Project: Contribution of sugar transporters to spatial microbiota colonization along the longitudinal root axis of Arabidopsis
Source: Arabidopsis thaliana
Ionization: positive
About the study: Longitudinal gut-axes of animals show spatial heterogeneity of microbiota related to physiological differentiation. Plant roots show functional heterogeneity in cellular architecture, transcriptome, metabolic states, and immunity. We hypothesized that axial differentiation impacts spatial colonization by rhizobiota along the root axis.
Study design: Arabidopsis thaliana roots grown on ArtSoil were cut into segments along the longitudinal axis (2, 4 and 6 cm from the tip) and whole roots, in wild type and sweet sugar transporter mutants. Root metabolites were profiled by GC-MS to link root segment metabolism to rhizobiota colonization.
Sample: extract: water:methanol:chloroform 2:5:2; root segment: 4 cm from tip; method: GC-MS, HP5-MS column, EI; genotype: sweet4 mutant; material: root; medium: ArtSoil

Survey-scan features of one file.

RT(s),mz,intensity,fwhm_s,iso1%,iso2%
1026,332.1,1.9e3,3,-,-
1026,587.3,8.2e3,2,55,-
1026,230.1,6.2e3,4,-,-
1026,387.1,4.0e3,2,39,-
1026,389.1,3.0e3,2,-,-
1026,267.0,1.7e3,5,-,-
1027,158.0,3.3e3,2,-,-
1027,102.0,3.2e3,2,-,-
1027,112.0,2.1e3,2,-,-
1027,100.1,1.3e4,2,-,-
1027,300.1,1.2e4,3,-,-
1027,115.0,9.4e3,2,-,-
1027,244.1,9.3e3,3,-,-
1027,218.1,8.8e3,2,-,-
1027,297.1,8.5e3,1,30,-
1027,155.1,8.3e3,2,-,-
1027,210.0,7.6e3,2,-,-
1027,216.1,7.1e3,1,-,-
1027,157.1,6.8e3,2,-,-
1027,274.1,6.2e3,2,-,-
1027,139.0,4.8e3,2,-,-
1027,346.1,4.4e3,3,-,-
1027,114.1,4.0e3,2,-,-
1027,253.0,3.9e3,3,-,-
1027,182.0,3.3e3,2,-,-
1027,232.1,3.2e3,2,-,-
1027,195.0,3.1e3,3,-,-
1027,197.0,3.0e3,3,-,-
1027,80.0,2.9e3,2,-,-
1027,172.0,2.9e3,2,-,-
1027,140.0,2.6e3,2,-,-
1027,219.1,2.5e3,6,-,-
1027,260.1,2.3e3,2,-,-
1027,226.0,2.1e3,3,-,-
1027,174.0,2.1e3,2,-,-
1027,231.0,2.0e3,6,-,-
1027,302.0,1.9e3,4,-,-
1027,144.0,1.9e3,2,-,-
1027,324.1,7.5e3,2,-,-
1027,259.1,7.4e3,1,-,-
1027,488.2,6.6e3,2,38,20
1027,154.0,5.7e3,2,-,-
1027,426.2,5.6e3,2,45,18
1027,188.0,4.3e3,2,-,-
1027,258.1,3.8e3,2,-,-
1027,531.3,3.1e3,2,53,29
1027,141.0,3.0e3,3,-,-
1027,93.0,2.9e3,2,-,-
1027,347.1,2.8e3,2,-,-
1027,252.1,2.5e3,2,-,-
1027,275.1,2.4e3,2,-,-
1027,170.0,2.2e3,3,-,-
1027,168.0,2.2e3,3,-,-
1027,284.0,2.0e3,2,-,-
1028,516.3,7.2e3,2,47,23
1028,167.0,2.0e3,3,-,-
1028,179.0,1.7e3,3,-,-
1028,206.0,1.7e3,6,-,-
1032,277.1,2.3e3,2,-,-
1032,89.0,2.0e3,3,-,-
1032,103.0,1.6e4,2,14,-
1032,334.1,1.2e4,2,-,-
1032,335.1,6.9e3,2,29,-
1032,172.0,6.0e3,2,-,-
1032,394.2,5.8e3,2,41,19
1032,189.1,4.1e3,2,-,-
1032,305.1,3.8e3,2,-,-
1032,221.0,3.4e3,2,26,-
1032,393.2,3.3e3,2,-,-
1032,235.1,3.0e3,2,28,-
1032,365.2,2.7e3,2,-,-
1032,173.0,2.4e3,2,-,-
1032,306.1,1.8e3,2,-,-
1032,364.1,3.2e3,2,-,-
1032,262.0,2.0e3,2,-,-
1036,253.0,3.8e3,3,-,-
1037,415.0,1.3e4,2,44,28
1037,267.0,1.3e4,2,28,19
1037,265.0,7.0e3,2,26,-
1037,489.1,4.0e3,2,-,-
1037,339.0,3.8e3,2,-,-
1037,459.0,3.2e3,2,47,-
1037,192.9,2.9e3,2,-,-
1037,249.0,2.3e3,2,29,-
1037,384.9,2.1e3,1,-,-
1037,192.0,1.7e3,2,-,-
1038,401.0,1.3e4,2,37,-
1038,327.0,9.3e3,2,34,23
1038,325.0,8.1e3,2,32,-
1038,503.1,8.1e3,2,53,-
1038,369.1,7.0e3,2,-,-
1038,205.0,6.2e3,2,-,-
1038,191.0,5.5e3,2,-,-
1038,399.0,4.9e3,2,43,-
1038,403.0,4.3e3,2,30,19
1038,279.0,4.3e3,2,-,-
1038,475.0,4.2e3,2,43,-
1038,535.0,4.1e3,2,47,-
1038,460.9,4.1e3,2,40,-
1038,145.0,3.7e3,2,-,-
